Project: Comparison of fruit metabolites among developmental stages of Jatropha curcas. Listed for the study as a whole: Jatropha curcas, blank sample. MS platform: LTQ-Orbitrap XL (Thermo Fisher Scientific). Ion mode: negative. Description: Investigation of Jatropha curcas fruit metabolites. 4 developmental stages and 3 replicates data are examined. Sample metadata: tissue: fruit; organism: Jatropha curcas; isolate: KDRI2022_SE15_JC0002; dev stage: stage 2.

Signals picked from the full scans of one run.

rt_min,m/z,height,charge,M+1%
6.34,310.078,1.3e5,-,-
6.34,457.119,1.3e5,-,-
6.34,875.325,1.2e5,-,-
6.34,659.394,1.1e5,-,-
6.34,1233.423,1.1e5,-,-
6.36,781.202,7.7e5,1,24
6.36,535.151,6.6e5,1,19
6.36,565.161,4.5e5,1,20
6.36,225.025,4.3e5,-,-
6.36,343.088,3.1e5,-,-
6.36,447.135,3.0e5,-,-
6.36,639.198,2.5e5,-,-
6.36,221.030,2.5e5,-,-
6.36,471.075,2.3e5,-,-
6.36,1228.419,1.7e5,-,-
6.36,551.146,1.4e5,-,-
6.36,849.272,1.2e5,-,-
6.36,356.119,1.2e5,-,-
6.36,799.235,1.2e5,-,-
6.36,877.268,1.2e5,-,-
6.36,699.219,1.2e5,-,-
6.36,189.040,1.1e5,-,-
6.36,1153.290,1.1e5,-,-
6.39,271.067,5.2e5,-,-
6.39,389.129,4.3e5,-,-
6.39,891.282,3.4e5,1,39
6.39,1161.377,3.4e5,1,34
6.39,563.145,3.2e5,-,-
6.39,813.191,2.3e5,-,-
6.39,1123.316,2.1e5,1,40
6.39,315.057,1.6e5,-,-
6.39,1465.431,1.5e5,-,-
6.39,811.283,1.3e5,-,-
6.39,1115.336,1.0e5,-,-
6.39,477.158,1.0e5,-,-
6.39,1375.451,1.0e5,-,-
6.42,951.303,8.8e5,1,39
6.42,1241.394,7.9e5,2,78
6.42,1070.337,7.8e5,2,93
6.42,1061.316,4.3e5,1,41
6.42,474.182,3.1e5,1,19
6.42,899.279,3.1e5,2,61
6.42,1074.325,2.7e5,2,82
6.42,1245.883,2.4e5,1,27
6.42,1071.841,2.0e5,-,-
6.42,1293.419,1.8e5,1,57
6.42,816.297,1.6e5,-,-
6.42,641.214,1.4e5,-,-
6.42,1246.385,1.1e5,-,-
6.42,746.219,1.1e5,-,-
6.45,267.072,1.0e6,1,8
6.45,1412.451,5.5e5,2,110
6.45,729.253,2.7e5,1,34
6.45,729.264,1.5e5,-,-
6.48,404.104,5.3e5,1,13
6.50,903.193,5.8e5,1,34
6.50,387.106,3.2e5,1,20
6.50,565.072,2.4e5,1,19
6.50,1245.382,2.3e5,-,-
6.50,903.265,2.3e5,2,75
6.50,531.156,2.1e5,-,-
6.50,387.127,1.9e5,-,-
6.50,341.094,1.9e5,-,-
6.50,341.101,1.8e5,-,-
6.50,1367.954,1.4e5,-,-
6.50,387.131,1.3e5,-,-
6.50,729.187,1.2e5,-,-
6.50,440.928,1.2e5,-,-
6.50,438.931,1.2e5,-,-
6.50,856.293,1.1e5,-,-
6.50,387.097,1.0e5,-,-
6.53,683.204,2.9e5,1,30
6.53,732.207,2.2e5,2,51
6.53,1416.439,1.8e5,2,109
6.53,729.199,1.8e5,-,-
6.53,1075.326,1.4e5,-,-
6.53,341.097,1.3e5,-,-
6.53,1100.851,1.2e5,-,-
6.53,1271.405,1.1e5,2,96
6.56,1032.333,6.1e5,1,45
6.56,313.041,4.2e5,-,-
6.56,533.149,1.7e5,-,-
6.56,1374.449,1.4e5,-,-
6.56,488.198,1.4e5,-,-
6.56,443.014,1.4e5,-,-
6.56,371.083,1.3e5,-,-
6.58,701.234,6.7e5,-,-
6.58,383.083,6.2e5,-,-
6.58,1275.407,4.9e5,1,67
6.58,1217.402,3.9e5,1,45
6.58,403.109,2.5e5,-,-
6.58,313.114,2.5e5,-,-
6.58,896.737,2.3e5,1,40
6.58,327.093,2.0e5,-,-
6.58,1067.795,1.9e5,2,87
6.58,781.186,1.9e5,-,-
6.58,545.219,1.6e5,-,-
6.58,1110.251,1.6e5,1,48
6.58,341.072,1.5e5,-,-
6.58,205.046,1.3e5,-,-
6.58,1239.355,1.2e5,-,-
6.58,429.124,1.0e5,-,-
6.61,768.137,9.2e5,1,27
6.61,783.239,4.0e5,1,31
6.61,459.135,1.4e5,-,-
6.61,518.117,1.2e5,-,-
6.63,1037.339,8.0e5,1,50
6.63,847.291,4.0e5,1,39
6.63,412.145,4.0e5,1,26
6.63,1095.345,1.8e5,-,-
6.63,383.153,1.7e5,-,-
6.63,1105.305,1.4e5,1,69
6.63,395.166,1.4e5,-,-
6.63,191.068,1.4e5,-,-
6.63,368.065,1.3e5,-,-
6.63,176.002,1.1e5,-,-
6.66,237.061,7.2e5,1,9
6.66,1021.382,1.6e5,-,-
6.66,431.140,1.5e5,-,-
6.66,618.084,1.1e5,-,-
6.68,525.112,5.6e5,1,17
6.68,763.190,4.4e5,1,27
6.68,867.227,3.5e5,1,26
6.68,127.040,1.7e5,-,-
6.68,578.193,1.1e5,-,-
6.71,236.077,1.6e5,-,-
6.71,777.276,1.4e5,1,27
6.71,369.104,1.3e5,-,-
6.71,717.174,1.1e5,-,-
6.71,366.104,1.1e5,-,-
6.71,174.041,1.0e5,-,-
6.73,383.127,9.1e5,1,17
6.73,289.033,8.7e5,-,-
6.73,297.082,8.1e5,1,9
6.73,105.019,5.6e5,-,-
6.73,289.023,4.7e5,-,-
6.73,481.096,2.7e5,-,-
6.73,1012.334,2.6e5,1,56
6.73,383.093,2.0e5,-,-
6.73,383.156,1.8e5,-,-
6.73,227.032,1.7e5,-,-
6.73,428.140,1.5e5,-,-
6.73,425.140,1.2e5,-,-
6.73,493.177,1.2e5,-,-
6.73,405.101,1.1e5,-,-
6.73,445.155,1.1e5,-,-
6.76,336.093,5.4e5,1,11
6.76,658.219,3.4e5,-,-
6.76,409.075,2.2e5,-,-
6.76,832.272,1.7e5,1,47
6.76,642.224,1.6e5,-,-
6.78,508.166,6.4e5,1,21
6.78,316.103,4.6e5,-,-
6.78,112.988,4.1e5,-,-
6.78,807.266,3.1e5,-,-
6.78,558.122,2.3e5,-,-
6.78,179.059,1.8e5,1,22
6.78,395.082,1.6e5,-,-
6.78,234.007,1.4e5,-,-
6.78,254.051,1.1e5,-,-
6.78,426.071,1.1e5,-,-
6.81,411.025,3.6e5,1,15
6.81,552.156,2.6e5,-,-
6.81,226.035,2.5e5,-,-
6.81,860.266,2.4e5,-,-
6.81,179.053,2.0e5,-,-
6.81,677.212,1.6e5,-,-
6.81,418.098,1.6e5,-,-
6.81,568.151,1.4e5,-,-
6.81,310.056,1.3e5,-,-
6.81,805.451,1.2e5,1,36
6.81,398.120,1.1e5,-,-
6.81,545.171,1.0e5,-,-
6.81,179.051,1.0e5,-,-
6.83,540.165,6.1e5,1,21
6.83,261.072,4.8e5,-,-
6.83,589.161,4.3e5,1,26
6.83,397.098,4.1e5,1,13
6.83,394.135,3.0e5,1,15
6.83,1075.317,3.0e5,1,51
6.83,329.072,2.6e5,-,-
6.83,761.281,2.2e5,1,36
6.83,524.161,2.1e5,-,-
6.83,879.114,2.1e5,-,-
6.83,360.093,2.0e5,-,-
6.83,275.017,1.8e5,-,-
6.83,615.224,1.7e5,-,-
6.83,1084.181,1.5e5,1,37
6.83,220.018,1.4e5,-,-
6.83,406.098,1.3e5,-,-
6.83,485.149,1.3e5,-,-
6.83,138.056,1.2e5,-,-
6.86,341.108,8.9e5,-,-
6.86,675.161,4.2e5,1,22
6.86,202.072,3.3e5,-,-
6.86,275.088,2.8e5,-,-
6.86,377.085,2.1e5,-,-
6.86,261.019,2.0e5,-,-
6.86,215.032,1.9e5,-,-
6.86,321.013,1.5e5,-,-
6.86,426.124,1.5e5,-,-
6.86,578.138,1.3e5,-,-
6.86,440.927,1.1e5,-,-
6.86,135.030,1.1e5,-,-
6.89,111.009,8.2e5,1,4
6.89,259.022,8.1e5,-,-
6.89,471.134,3.1e5,1,19
6.89,310.140,2.3e5,-,-
6.89,482.101,2.1e5,-,-
6.89,425.004,2.1e5,-,-
6.89,399.025,2.0e5,-,-
6.89,225.057,1.6e5,-,-
6.89,346.114,1.2e5,-,-
6.89,577.161,1.1e5,-,-
6.89,219.098,1.0e5,-,-
6.89,517.176,1.0e5,-,-
6.92,353.156,9.4e5,1,15
6.92,347.193,9.3e5,-,-
6.92,515.208,8.2e5,1,23
6.92,145.014,5.3e5,-,-
6.92,522.202,4.0e5,1,28
6.92,393.062,2.3e5,-,-
6.92,257.054,1.8e5,-,-
6.92,263.088,1.7e5,-,-
6.92,271.070,1.4e5,-,-
6.92,395.059,1.4e5,-,-
6.92,427.072,1.2e5,-,-
6.92,427.001,1.1e5,-,-
6.92,185.009,1.1e5,-,-
6.92,447.008,1.0e5,-,-
6.94,389.129,7.0e5,-,-
6.94,551.181,4.5e5,1,23
6.94,419.140,4.1e5,-,-
6.94,485.197,3.4e5,-,-
6.94,528.164,3.1e5,1,22
6.94,383.166,2.9e5,-,-
6.94,299.061,2.7e5,-,-
6.94,659.393,2.1e5,1,27
6.94,147.030,1.8e5,-,-
6.94,347.109,1.7e5,-,-
6.94,697.210,1.6e5,1,43
6.94,781.224,1.3e5,-,-
6.94,677.260,1.2e5,-,-
6.94,251.077,1.2e5,-,-
6.94,442.016,1.1e5,-,-
6.94,299.088,1.1e5,-,-
6.97,521.171,9.9e5,1,20
6.97,359.119,9.5e5,1,12
6.97,357.103,8.0e5,1,13
6.97,103.004,6.5e5,-,-
6.97,327.056,3.4e5,-,-
6.97,503.161,3.3e5,-,-
6.97,1031.291,3.2e5,1,45
6.97,353.108,2.9e5,-,-
6.97,185.020,2.0e5,-,-
6.97,394.107,2.0e5,-,-
6.97,875.324,2.0e5,1,39
6.97,419.103,1.6e5,-,-
6.97,660.207,1.6e5,-,-
6.97,207.014,1.5e5,-,-
6.97,318.130,1.2e5,-,-
6.97,568.070,1.2e5,-,-
6.97,913.265,1.0e5,1,36
7.00,112.988,1.0e6,-,-
7.00,329.108,8.7e5,-,-
7.00,220.046,6.5e5,-,-
7.00,295.030,4.6e5,-,-
7.00,461.150,4.0e5,1,16
7.00,389.093,3.8e5,-,-
7.00,299.098,3.7e5,-,-
7.00,207.059,2.7e5,-,-
7.00,283.066,1.4e5,-,-
7.00,239.040,1.1e5,-,-
7.00,377.047,1.1e5,-,-
7.00,202.035,1.1e5,-,-
7.00,475.166,1.1e5,-,-
7.00,498.154,1.0e5,-,-
7.03,221.030,1.1e6,-,-
7.03,142.998,4.8e5,-,-
7.03,324.093,4.6e5,-,-
7.03,653.213,3.1e5,-,-
7.03,683.224,2.9e5,-,-
7.03,359.082,2.8e5,-,-
7.03,336.093,2.8e5,-,-
7.03,181.071,2.1e5,-,-
7.03,288.996,2.0e5,-,-
7.03,558.139,1.6e5,-,-
7.03,493.139,1.6e5,-,-
7.03,533.134,1.6e5,-,-
7.03,545.135,1.5e5,-,-
7.03,395.046,1.4e5,-,-
7.03,618.048,1.2e5,-,-
7.03,334.125,1.1e5,-,-
7.05,177.040,1.0e6,-,-
7.05,323.028,9.0e5,-,-
7.05,354.067,8.8e5,-,-
7.05,347.025,7.2e5,-,-
7.05,549.166,7.1e5,1,21
7.05,965.260,7.1e5,1,42
7.05,603.177,7.0e5,-,-
7.05,163.025,6.3e5,-,-
7.05,289.067,5.2e5,-,-
7.05,288.987,5.0e5,-,-
7.05,145.033,4.9e5,-,-
7.05,228.993,3.7e5,-,-
7.05,721.203,2.9e5,1,35
7.05,529.103,2.6e5,-,-
7.05,385.098,2.4e5,-,-
7.05,974.355,1.9e5,-,-
7.05,355.051,1.7e5,-,-
7.05,852.270,1.6e5,-,-
7.05,415.072,1.4e5,-,-
7.05,397.062,1.2e5,-,-
7.05,175.025,1.2e5,-,-
7.05,311.098,1.1e5,-,-
7.08,445.119,8.0e5,-,-
7.08,723.219,4.6e5,-,-
7.08,193.071,3.6e5,-,-
7.08,457.049,3.5e5,-,-
7.08,343.051,2.7e5,-,-
7.08,835.198,2.3e5,-,-
7.08,190.036,2.3e5,-,-
7.08,665.177,2.0e5,-,-
7.08,321.082,1.7e5,-,-
7.08,369.067,1.3e5,-,-
7.08,295.067,1.2e5,-,-
7.08,487.130,1.1e5,-,-
7.11,796.122,8.0e5,1,27
7.11,607.172,7.6e5,-,-
7.11,579.177,6.3e5,-,-
7.11,857.240,5.3e5,1,30
7.11,459.135,4.8e5,1,14
7.11,469.119,4.8e5,1,16
7.11,799.235,4.3e5,1,40
7.11,737.234,4.2e5,1,37
7.11,133.011,4.0e5,-,-
7.11,471.098,2.6e5,-,-
7.11,321.057,2.1e5,-,-
7.11,232.046,2.0e5,-,-
7.11,239.077,1.9e5,-,-
7.11,480.076,1.8e5,-,-
7.11,133.006,1.8e5,-,-
7.11,117.019,1.7e5,-,-
7.11,695.188,1.7e5,-,-
7.11,855.224,1.6e5,1,35
7.11,841.245,1.5e5,-,-
7.11,370.098,1.4e5,-,-
7.11,431.140,1.2e5,-,-
7.11,327.093,1.1e5,-,-
7.11,517.140,1.0e5,-,-
7.14,155.010,3.8e5,-,-
7.14,765.229,3.2e5,-,-
7.14,313.077,3.2e5,-,-
7.14,154.998,3.2e5,-,-
7.14,545.099,2.8e5,-,-
7.14,653.032,2.0e5,-,-
7.14,353.072,1.4e5,-,-
7.16,275.021,2.1e5,-,-
7.16,899.250,1.5e5,-,-
7.16,133.004,1.1e5,-,-
7.19,961.286,1.8e5,1,51
7.19,649.099,1.6e5,-,-
7.19,133.024,1.2e5,-,-
7.24,476.132,1.7e5,1,29
7.24,464.139,1.4e5,-,-
7.24,423.025,1.3e5,-,-
7.24,225.065,1.1e5,-,-
7.27,748.412,2.0e5,-,-
7.30,476.967,1.6e5,-,-
7.30,965.345,1.1e5,-,-
7.33,522.127,2.3e5,1,17
7.33,465.087,1.6e5,-,-
7.36,230.991,2.2e5,-,-
7.36,322.077,1.3e5,-,-
7.36,268.937,1.3e5,-,-
7.36,370.134,1.1e5,-,-
7.38,188.056,2.9e5,-,-
7.38,306.989,1.5e5,-,-
7.38,337.040,1.2e5,-,-
7.38,279.035,1.2e5,-,-
7.44,316.991,1.7e5,-,-
7.47,237.025,3.2e5,-,-
7.47,325.077,2.3e5,-,-
7.47,230.981,2.3e5,-,-
7.47,540.128,1.4e5,-,-
7.55,260.965,2.1e5,-,-
7.55,269.051,2.0e5,-,-
7.78,289.017,3.8e5,-,-
7.81,963.339,7.4e5,-,-
7.81,133.017,2.1e5,-,-
7.81,290.993,2.0e5,-,-
7.84,747.408,5.2e5,-,-
7.87,454.975,1.2e5,-,-
7.89,964.342,3.4e5,-,-
7.89,439.003,1.4e5,-,-
7.92,482.122,1.1e5,-,-
8.04,337.040,2.8e5,-,-
8.04,216.975,1.0e5,-,-
8.07,1033.344,1.2e5,-,-
8.09,225.057,1.8e5,-,-
